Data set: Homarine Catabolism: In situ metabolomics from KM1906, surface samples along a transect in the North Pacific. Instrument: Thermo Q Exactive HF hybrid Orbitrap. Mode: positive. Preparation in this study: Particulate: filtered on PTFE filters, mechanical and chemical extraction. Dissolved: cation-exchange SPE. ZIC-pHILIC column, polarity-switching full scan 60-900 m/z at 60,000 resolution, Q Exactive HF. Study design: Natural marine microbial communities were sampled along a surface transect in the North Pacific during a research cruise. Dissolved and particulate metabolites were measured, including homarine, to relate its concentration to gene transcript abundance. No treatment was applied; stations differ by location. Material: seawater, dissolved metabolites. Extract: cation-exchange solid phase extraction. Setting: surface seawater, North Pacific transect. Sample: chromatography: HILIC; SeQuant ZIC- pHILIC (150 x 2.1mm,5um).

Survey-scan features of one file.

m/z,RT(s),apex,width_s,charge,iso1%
73.065,107,6.8e5,7,1,5
180.102,107,2.6e5,12,1,11
166.144,107,2.0e5,7,-,-
275.143,107,8.1e4,9,-,-
198.185,108,9.3e5,11,1,13
183.102,108,1.5e5,15,-,-
246.170,108,1.5e5,8,-,-
109.102,108,1.3e5,21,-,-
179.128,108,1.2e5,6,-,-
91.055,108,1.2e5,38,-,-
150.091,108,7.7e4,11,-,-
117.091,109,1.3e5,9,-,-
156.138,109,1.1e5,25,-,-
225.196,109,1.0e5,17,-,-
194.154,110,2.1e5,11,1,17
264.069,110,1.2e5,7,-,-
184.170,111,1.4e7,10,1,12
193.144,111,7.9e5,7,1,11
142.123,111,4.4e5,14,1,9
210.170,111,4.1e5,7,1,8
102.092,111,2.1e5,15,-,-
136.076,111,1.2e5,7,-,-
141.091,111,9.1e4,9,-,-
229.228,111,8.7e4,10,-,-
135.102,112,1.4e6,7,1,6
152.128,112,2.4e5,6,-,-
388.254,112,1.5e5,8,1,21
238.201,112,1.5e5,7,-,-
229.191,112,1.1e5,7,-,-
139.112,112,1.0e5,16,-,-
139.075,112,8.3e4,8,-,-
182.118,112,7.7e4,34,-,-
121.101,112,7.7e4,21,-,-
165.112,113,2.4e5,7,-,-
344.228,114,3.3e5,8,1,22
182.139,114,1.5e5,7,-,-
128.107,114,1.3e5,19,-,-
272.186,114,1.3e5,13,1,17
347.243,114,1.2e5,10,-,-
198.149,114,9.3e4,17,-,-
134.090,114,7.9e4,14,-,-
89.108,115,2.1e5,11,-,-
115.076,116,1.1e5,7,-,-
125.036,116,1.0e5,6,-,-
166.086,116,2.0e6,7,1,10
152.107,116,7.7e4,14,-,-
345.169,116,7.7e4,8,-,-
300.202,117,4.8e5,7,1,13
125.060,117,1.1e5,6,-,-
283.175,118,1.6e5,8,1,15
244.191,118,1.0e5,11,1,18
192.160,118,8.0e4,7,-,-
143.107,119,2.8e5,7,1,12
126.092,119,1.6e5,8,-,-
121.086,119,1.5e5,5,-,-
125.096,119,1.4e5,8,-,-
226.180,119,1.3e5,9,-,-
149.096,119,8.0e4,10,-,-
136.022,119,7.7e4,142,-,-
167.107,120,4.4e5,10,1,11
248.186,120,3.1e5,10,1,12
185.117,120,2.2e5,9,1,17
107.086,120,1.1e5,35,-,-
148.076,120,1.1e5,9,-,-
186.149,120,8.7e4,10,-,-
151.092,121,1.3e5,7,-,-
140.107,121,9.2e4,31,-,-
220.154,121,7.9e4,7,-,-
239.149,122,7.1e5,7,1,10
256.176,122,3.7e5,7,1,14
190.050,122,1.1e5,8,-,-
100.076,124,2.3e6,6,1,5
138.091,124,2.0e5,17,1,8
286.012,124,8.3e4,10,-,-
172.133,125,4.6e5,11,1,10
269.035,125,2.9e5,329,-,-
246.207,125,1.1e5,11,-,-
268.061,125,9.8e4,11,-,-
244.986,125,9.5e4,11,-,-
152.128,126,6.3e5,6,1,5
135.102,126,5.0e5,6,-,-
117.091,126,1.6e5,6,-,-
117.103,126,1.2e5,7,-,-
127.039,126,9.3e4,6,-,-
536.210,127,3.7e5,6,1,22
87.092,127,3.6e5,14,1,6
112.076,127,2.4e5,21,-,-
302.196,127,2.1e5,7,1,16
219.057,127,1.6e5,6,1,14
98.097,127,1.5e5,226,-,-
291.137,127,1.4e5,6,-,-
211.144,127,1.3e5,8,-,-
520.355,127,1.2e5,7,-,-
435.089,127,9.4e4,4,-,-
114.092,128,2.1e7,6,1,7
212.149,128,4.6e5,6,1,7
155.118,128,1.9e5,7,-,-
240.181,128,1.1e5,5,-,-
115.089,128,8.0e4,7,-,-
195.123,129,2.1e6,6,1,9
103.087,129,1.4e5,6,-,-
136.103,130,9.1e4,6,-,-
135.097,131,4.5e5,7,1,9
181.026,131,1.2e5,5,-,-
184.181,131,7.9e4,317,-,-
154.050,132,1.0e5,6,-,-
171.102,132,9.0e4,11,-,-
202.180,133,1.8e6,8,1,11
158.118,133,8.4e5,6,1,8
146.060,133,2.3e5,7,-,-
151.092,133,9.2e4,6,-,-
227.175,134,5.3e5,7,1,13
124.076,134,2.4e5,12,1,18
172.097,134,2.2e5,6,-,-
116.017,134,1.8e5,5,-,-
155.107,134,1.6e5,6,-,-
200.128,134,9.8e4,13,-,-
169.102,134,9.8e4,5,-,-
99.045,134,9.4e4,5,-,-
216.160,134,8.9e4,5,-,-
151.097,135,3.2e6,4,1,6
174.055,135,2.2e6,4,1,11
168.123,135,1.9e6,4,1,6
239.139,135,1.5e6,4,1,12
284.197,135,9.9e5,4,1,17
88.040,135,5.0e5,5,-,-
110.060,135,4.7e5,6,1,7
166.086,135,3.8e5,5,-,-
98.061,135,2.9e5,5,-,-
156.102,135,2.6e5,7,-,-
196.154,135,2.1e5,3,-,-
89.060,135,2.0e5,4,-,-
142.086,135,1.9e5,5,-,-
200.071,135,1.8e5,4,-,-
214.050,135,1.8e5,4,-,-
198.149,135,1.4e5,6,-,-
185.117,135,1.3e5,4,-,-
188.128,135,1.3e5,8,-,-
180.102,135,1.2e5,8,-,-
188.071,135,1.2e5,4,-,-
227.139,135,1.1e5,4,-,-
95.086,135,1.0e5,7,-,-
248.164,135,1.0e5,5,-,-
290.207,135,1.0e5,4,-,-
187.144,135,1.0e5,4,-,-
157.086,135,9.8e4,4,-,-
202.144,135,8.7e4,5,-,-
139.087,135,8.1e4,11,-,-
133.086,135,8.0e4,5,-,-
169.086,135,7.9e4,4,-,-
247.167,136,4.8e6,5,1,13
124.087,136,2.4e6,5,1,7
144.102,136,1.2e6,6,1,7
186.113,136,4.1e5,5,1,10
150.076,136,3.9e5,4,-,-
152.071,136,1.9e5,5,-,-
217.107,136,1.6e5,6,-,-
280.175,136,1.2e5,5,-,-
119.061,136,1.0e5,11,-,-
206.140,136,9.3e4,6,-,-
82.066,136,7.9e4,6,-,-
261.121,136,7.8e4,6,-,-
87.092,137,4.0e5,62,-,-
61.040,138,1.3e5,134,-,-
140.034,139,4.2e5,14,1,8
125.071,139,4.2e5,31,1,7
86.061,139,2.4e5,39,-,-
141.113,139,1.0e5,34,-,-
122.024,139,8.7e4,12,-,-
62.061,140,3.4e5,164,-,-
89.108,141,2.5e5,94,-,-
225.207,142,1.3e5,48,-,-
62.982,143,8.1e4,38,-,-
128.954,144,2.9e5,14,-,-
111.056,144,8.9e4,19,-,-
314.185,146,1.8e5,31,-,-
315.191,146,9.1e4,29,1,15
192.096,146,8.2e4,34,-,-
89.072,148,2.8e5,17,-,-
359.243,148,1.5e5,34,-,-
360.248,148,8.3e4,28,-,-
146.980,149,1.2e5,21,-,-
144.982,151,3.1e5,16,-,-
158.081,151,1.3e5,24,-,-
146.060,156,1.4e5,18,-,-
147.055,162,1.8e5,37,-,-
97.040,164,2.8e5,14,-,-
96.045,166,6.1e5,23,1,6
130.086,176,8.2e5,33,1,7
97.040,176,1.5e5,10,-,-
141.114,177,8.0e4,41,-,-
175.039,178,2.1e5,25,-,-
182.165,178,1.4e5,357,-,-
125.071,194,2.0e5,39,-,-
128.954,194,1.8e5,28,-,-
87.092,194,2.8e5,11,-,-
112.062,207,2.0e5,3,-,-
87.092,208,2.5e5,5,-,-
120.056,208,9.3e4,12,-,-
99.068,210,9.4e4,5,-,-
296.046,210,3.1e6,363,-,-
341.104,210,5.9e5,307,-,-
324.077,210,1.4e5,130,-,-
99.068,215,1.2e5,6,-,-
125.071,216,2.1e5,30,-,-
75.056,218,1.6e5,26,-,-
297.050,219,1.6e5,260,-,-
315.002,219,9.3e4,13,-,-
141.114,219,8.4e4,56,-,-
87.092,220,3.0e5,65,-,-
75.100,220,1.9e5,66,-,-
99.068,221,1.4e5,7,-,-
118.123,223,7.8e4,40,-,-
116.071,223,1.1e7,26,1,6
98.061,223,5.2e5,25,-,-
114.111,223,1.4e5,20,-,-
100.113,224,1.3e5,154,-,-
411.109,224,9.6e4,24,-,-
95.025,226,1.4e5,219,-,-
366.051,226,1.2e5,25,-,-
136.022,228,8.6e4,223,-,-
124.040,231,1.4e6,33,1,7
110.060,231,8.4e4,31,-,-
128.954,243,1.6e5,7,-,-
115.087,248,8.0e4,35,-,-
97.040,249,9.8e4,30,-,-
112.062,250,2.5e5,12,-,-
128.954,253,2.0e5,42,-,-
125.071,253,1.9e5,27,-,-
139.050,254,8.7e4,16,-,-
75.100,255,1.6e5,12,-,-
274.274,256,7.9e4,440,-,-
139.050,258,7.9e4,19,-,-
383.153,269,1.0e5,42,1,21
99.056,271,1.0e5,33,-,-
85.051,277,4.6e5,21,1,3
116.107,277,2.6e5,105,-,-
273.089,277,7.8e4,39,-,-
87.092,283,2.3e5,17,-,-
96.045,290,2.8e6,27,1,6
87.092,293,2.2e5,6,-,-
112.062,295,3.1e5,10,-,-
136.062,296,9.3e4,31,-,-
125.071,298,1.9e5,39,-,-
87.092,299,2.2e5,5,-,-
520.356,300,1.1e5,26,1,40
107.967,301,2.1e5,20,-,-
114.067,308,2.8e5,30,-,-
86.061,308,1.3e5,113,-,-
107.967,312,2.0e5,17,-,-
125.071,312,1.9e5,16,-,-
62.061,313,3.2e5,24,-,-
135.097,313,9.4e4,7,-,-
97.084,317,1.5e5,6,-,-
135.097,318,1.4e5,5,-,-
87.092,319,2.4e5,96,-,-
125.071,319,2.0e5,9,-,-
136.994,319,1.1e5,33,-,-
116.107,320,2.4e5,12,1,10
143.083,322,7.8e5,7,-,-
135.097,322,1.8e5,20,1,13
114.111,322,1.5e5,208,-,-
265.004,323,2.2e5,477,-,-
130.159,323,1.7e5,108,-,-
141.113,323,9.1e4,78,-,-
98.090,323,8.2e4,7,-,-
81.045,324,1.1e5,599,-,-
134.090,324,7.9e4,9,-,-
181.102,325,3.0e5,32,-,-
92.037,328,8.1e5,514,1,6
115.123,333,4.1e5,41,-,-
207.124,333,3.6e5,551,-,-
97.084,333,3.2e5,16,-,-
62.061,334,3.9e5,42,-,-
128.954,338,2.3e5,44,-,-
166.098,338,9.0e4,311,-,-
143.078,339,2.5e5,33,-,-
112.062,339,9.6e4,21,-,-
97.084,341,4.0e5,7,-,-
140.068,343,2.0e5,34,-,-
80.050,343,9.8e4,38,-,-
141.074,344,5.6e7,33,1,5
142.080,344,1.7e7,32,1,8
138.055,344,8.0e6,33,1,8
97.084,344,4.0e5,13,-,-
200.133,344,8.3e4,22,-,-
119.061,344,8.2e4,23,-,-
88.076,345,7.7e5,93,-,-
313.143,345,8.6e4,279,-,-
199.127,346,2.1e5,31,-,-
98.091,346,1.3e5,28,-,-
89.108,348,1.9e5,133,-,-
118.123,354,1.0e5,23,-,-
61.040,354,1.3e6,24,1,2
276.196,354,6.5e5,1041,-,-
174.137,354,2.1e5,34,-,-
128.131,361,1.1e5,31,-,-
141.113,384,7.9e4,22,-,-
128.954,385,2.1e5,17,-,-
247.167,387,1.1e6,336,-,-
125.071,389,2.6e5,204,-,-
115.123,391,3.6e5,185,-,-
248.170,392,1.5e5,319,1,7
137.046,392,9.7e4,32,-,-
86.061,394,1.5e5,29,-,-
99.056,402,1.1e5,39,-,-
141.074,404,2.0e5,27,-,-
269.057,404,8.0e4,28,-,-
287.007,405,1.9e5,31,-,-
80.050,408,1.2e5,64,-,-
72.081,409,5.4e5,218,-,-
112.062,409,2.6e5,11,-,-
95.061,409,1.6e5,27,-,-
86.061,409,1.6e5,12,-,-
144.102,410,1.6e5,25,-,-
132.102,414,4.3e5,115,-,-
87.092,414,2.4e5,57,-,-
112.051,415,9.9e4,34,-,-
100.113,416,1.4e5,134,-,-
127.073,417,1.2e5,36,-,-
245.981,418,1.8e5,32,-,-
225.207,418,1.4e5,117,-,-
76.076,419,1.6e6,25,1,4
117.049,426,4.2e6,22,1,2
116.052,426,9.5e4,21,-,-
233.089,426,9.0e4,18,-,-
139.030,427,1.5e5,17,-,-
157.097,427,1.3e5,24,-,-
119.069,430,1.6e5,325,-,-
241.155,430,8.2e4,376,-,-
141.074,431,2.0e5,16,-,-
152.071,431,9.9e4,26,-,-
141.113,432,1.4e5,51,-,-
88.076,435,6.8e5,226,-,-
261.121,436,9.3e4,67,-,-
183.016,438,2.0e5,22,-,-
118.420,438,8.6e4,5,-,-
119.992,439,1.4e5,19,-,-
89.108,439,2.2e5,157,-,-
181.011,440,4.9e7,23,1,3
338.342,440,5.7e5,957,-,-
100.937,441,9.8e4,23,-,-
131.118,442,2.0e5,99,-,-
180.008,443,9.1e5,22,-,-
84.064,443,1.9e5,589,-,-
118.420,443,1.6e5,6,-,-
118.154,443,8.6e4,24,-,-
272.970,444,1.5e5,723,-,-
227.287,444,8.2e4,16,-,-
143.154,444,7.9e4,86,-,-
165.988,445,8.8e4,23,-,-
430.058,446,8.1e4,22,-,-
117.754,448,1.7e5,14,-,-
118.420,448,1.6e5,7,-,-
259.997,449,1.6e5,23,-,-
83.061,450,3.5e6,651,-,-
133.099,450,4.1e5,19,-,-
75.100,450,2.6e5,198,-,-
130.159,450,1.6e5,88,-,-
235.165,450,1.0e5,12,-,-
414.951,450,9.9e4,13,-,-
118.086,451,1.9e8,22,1,5
124.100,451,1.1e7,21,-,-
176.139,451,4.9e5,19,-,-
123.097,451,3.0e5,22,-,-
123.103,451,1.0e5,12,-,-
324.077,451,8.0e4,22,-,-
141.113,452,1.3e5,71,-,-
257.153,452,8.2e4,16,-,-
227.285,452,7.6e4,10,-,-
119.083,453,6.2e5,22,-,-
112.062,453,1.4e5,14,-,-
141.066,454,2.1e5,17,-,-
218.970,455,3.3e5,20,-,-
172.116,455,1.1e5,145,-,-
118.066,456,1.7e6,13,-,-
339.345,456,1.7e5,797,-,-
250.051,456,8.7e4,4,-,-
354.051,458,9.0e4,51,-,-
167.154,459,1.4e5,147,-,-
97.084,460,2.4e5,15,-,-
292.014,460,9.3e4,705,-,-
100.076,462,2.5e5,192,-,-
75.056,462,1.5e5,58,-,-
146.081,462,1.2e5,21,-,-
136.022,462,8.6e4,39,-,-
140.034,463,1.4e5,22,-,-
128.071,464,1.1e5,22,-,-
75.100,467,1.8e5,171,-,-
96.081,469,2.4e5,12,-,-
139.143,469,2.0e5,23,-,-
141.074,470,5.2e5,4,-,-
142.080,470,1.5e5,4,-,-
127.050,470,1.2e5,24,-,-
208.116,477,1.9e5,19,-,-
191.089,477,1.7e5,19,-,-
138.055,479,1.7e6,22,1,8
96.081,483,2.4e5,10,-,-
116.107,484,1.5e5,28,-,-
171.113,488,9.2e5,229,-,-
